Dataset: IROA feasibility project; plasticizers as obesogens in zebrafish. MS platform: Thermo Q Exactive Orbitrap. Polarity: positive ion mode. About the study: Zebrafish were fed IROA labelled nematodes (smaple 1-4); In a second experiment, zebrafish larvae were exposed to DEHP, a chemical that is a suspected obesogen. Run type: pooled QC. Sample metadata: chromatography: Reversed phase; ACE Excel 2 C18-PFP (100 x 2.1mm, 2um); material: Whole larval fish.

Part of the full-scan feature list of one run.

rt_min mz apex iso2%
6.65 240.179 4.3e4 -
6.67 224.110 5.6e4 -
6.67 166.122 5.1e4 -
6.67 232.128 1.4e5 -
6.67 83.037 6.3e4 -
6.68 220.099 1.9e5 -
6.68 111.092 3.7e4 -
6.68 111.522 3.2e4 -
6.69 242.081 9.7e4 -
6.69 195.993 4.3e4 -
6.69 218.984 4.3e4 -
6.69 173.030 5.6e4 -
6.70 176.972 1.6e5 -
6.70 115.075 5.4e4 -
6.71 266.105 1.9e5 4
6.72 83.037 6.9e4 -
6.72 230.082 2.2e5 -
6.72 208.100 9.6e4 -
6.73 83.536 9.0e4 -
6.74 146.981 3.9e4 -
6.74 186.185 4.0e4 -
6.75 234.123 8.3e4 -
6.75 128.118 4.4e4 -
6.76 90.549 7.4e4 -
6.76 90.507 4.4e4 -
6.77 90.521 8.6e4 -
6.79 247.167 1.1e5 -
6.80 70.514 3.9e4 -
6.81 73.532 4.6e4 -
6.81 166.097 6.2e4 -
6.81 248.124 3.8e4 -
6.82 135.102 2.6e5 -
6.82 157.083 2.5e5 -
6.82 123.049 7.5e4 -
6.82 180.159 3.2e4 -
6.83 83.536 9.6e4 -
6.83 269.062 5.4e4 -
6.83 147.031 3.8e4 -
6.83 90.521 8.9e4 -
6.84 83.037 6.4e4 -
6.84 96.526 4.9e4 -
6.85 99.513 3.0e5 -
6.85 187.094 5.3e4 -
6.85 90.549 7.0e4 -
6.85 165.112 6.7e4 -
6.86 83.536 9.0e4 -
6.87 77.999 8.7e4 -
6.87 94.998 7.3e4 -
6.87 316.998 1.1e5 -
6.87 302.981 5.5e4 -
6.87 222.972 5.2e4 -
6.87 117.526 4.9e4 -
6.87 114.007 4.3e4 -
6.88 136.527 3.2e5 -
6.88 385.029 1.4e5 -
6.88 152.991 1.0e5 -
6.88 116.013 1.0e5 -
6.88 226.001 7.7e4 -
6.88 134.019 7.2e4 -
6.88 295.026 6.7e4 -
6.88 113.511 5.5e4 -
6.88 207.000 4.4e4 -
6.88 146.009 4.0e4 -
6.88 109.500 3.7e4 -
6.88 294.030 3.4e4 -
6.88 249.958 3.2e5 -
6.88 104.003 2.8e5 -
6.88 216.985 2.6e5 -
6.88 97.991 1.8e5 -
6.88 137.023 1.5e5 -
6.88 276.020 1.3e5 -
6.88 171.013 1.3e5 -
6.88 353.988 1.3e5 -
6.88 133.503 1.2e5 -
6.88 122.014 1.1e5 -
6.88 221.964 1.1e5 -
6.88 219.017 1.0e5 24
6.88 202.985 9.1e4 -
6.88 116.509 8.7e4 -
6.88 128.036 7.8e4 -
6.88 132.503 5.9e4 -
6.88 117.029 4.5e4 -
6.88 144.011 4.3e4 -
6.88 111.522 4.2e4 -
6.88 134.024 4.1e4 -
6.88 156.538 3.5e4 -
6.88 325.993 3.5e4 -
6.88 116.528 2.5e5 -
6.88 123.498 2.1e5 -
6.88 85.011 1.2e5 -
6.88 77.006 9.5e4 -
6.88 189.019 9.1e4 -
6.88 250.967 6.8e4 -
6.88 238.987 6.7e4 -
6.88 145.011 6.4e4 -
6.88 107.523 5.0e4 -
6.88 134.501 4.0e4 -
6.88 172.012 3.9e4 -
6.88 224.965 3.2e4 -
6.89 85.076 1.0e5 -
6.89 375.000 7.7e4 -
6.89 245.988 7.1e4 -
6.89 138.021 6.7e4 -
6.89 167.037 6.5e4 -
6.89 286.965 6.4e4 -
6.89 94.998 6.0e4 -
6.89 204.961 4.5e4 -
6.89 164.500 4.1e4 -
6.89 206.962 3.8e4 -
6.89 117.508 3.6e4 -
6.89 376.998 3.6e4 -
6.89 253.005 1.4e5 -
6.89 232.128 1.4e5 -
6.89 224.110 5.9e4 -
6.89 126.016 3.9e4 -
6.89 145.030 5.1e4 -
6.89 108.536 3.6e4 -
6.91 122.096 8.6e4 -
6.92 210.112 1.1e5 -
6.92 87.004 4.0e4 -
6.92 83.517 4.0e4 -
6.92 123.049 3.2e4 -
6.94 167.977 4.5e4 -
6.94 183.099 3.3e4 -
6.94 186.981 3.2e4 -
6.95 70.514 4.3e4 -
6.96 195.968 5.6e4 -
6.96 195.993 4.4e4 -
6.96 177.957 5.4e4 -
6.97 83.536 8.4e4 -
6.97 83.037 7.2e4 -
6.97 162.002 4.3e4 -
6.99 111.522 3.5e4 -
7.00 181.072 5.0e4 -
7.00 137.987 4.6e4 -
7.00 119.001 7.3e4 -
7.01 162.008 4.2e4 -
7.02 83.037 6.9e4 -
7.04 90.521 9.4e4 -
7.05 134.045 2.8e5 -
7.05 111.044 3.3e4 -
7.05 178.123 2.8e5 -
7.06 123.049 7.8e4 -
7.07 239.148 1.4e5 -
7.07 261.130 1.3e5 -
7.07 83.536 9.4e4 -
7.07 90.550 8.0e4 -
7.08 136.073 1.2e5 -
7.08 284.206 3.4e4 -
7.08 130.065 3.3e4 -
7.08 256.175 7.6e4 -
7.09 208.133 1.0e5 -
7.09 90.548 8.4e4 -
7.09 113.060 5.3e4 -
7.10 102.006 3.5e4 -
7.15 83.037 6.0e4 -
7.15 100.510 1.5e5 -
7.16 127.989 3.3e4 -
7.16 211.094 3.9e4 -
7.16 83.536 7.9e4 -
7.18 83.536 7.2e4 -
7.20 90.549 8.6e4 -
7.20 77.999 6.2e4 -
7.20 102.060 3.6e4 -
7.20 109.022 7.0e4 -
7.22 218.984 5.4e4 -
7.22 392.287 3.5e4 -
7.22 91.528 3.4e4 -
7.23 99.512 3.2e5 -
7.23 89.507 1.9e5 -
7.23 90.521 8.7e4 -
7.23 83.517 4.3e4 -
7.23 81.014 4.1e4 -
7.23 90.503 8.5e4 -
7.23 102.006 4.0e4 -
7.23 134.036 3.2e4 -
7.24 181.084 7.9e4 -
7.24 141.091 6.0e4 -
7.24 108.536 8.1e4 -
7.24 108.518 7.5e4 -
7.24 113.035 5.4e4 -
7.24 99.505 4.3e4 -
7.24 109.515 3.3e4 -
7.25 176.971 1.5e5 -
7.26 90.550 7.7e4 -
7.27 196.600 4.3e4 -
7.27 272.008 1.4e5 -
7.27 279.052 1.1e5 -
7.27 168.009 8.4e4 -
7.27 87.026 6.1e4 -
7.28 381.015 5.3e4 -
7.28 335.009 4.4e4 -
7.28 101.060 3.2e4 -
7.28 129.055 3.4e4 -
7.29 102.091 8.3e4 -
7.29 177.113 8.2e4 -
7.30 90.503 7.9e4 -
7.30 353.218 4.6e4 -
7.31 77.999 6.0e4 -
7.32 90.507 4.8e4 -
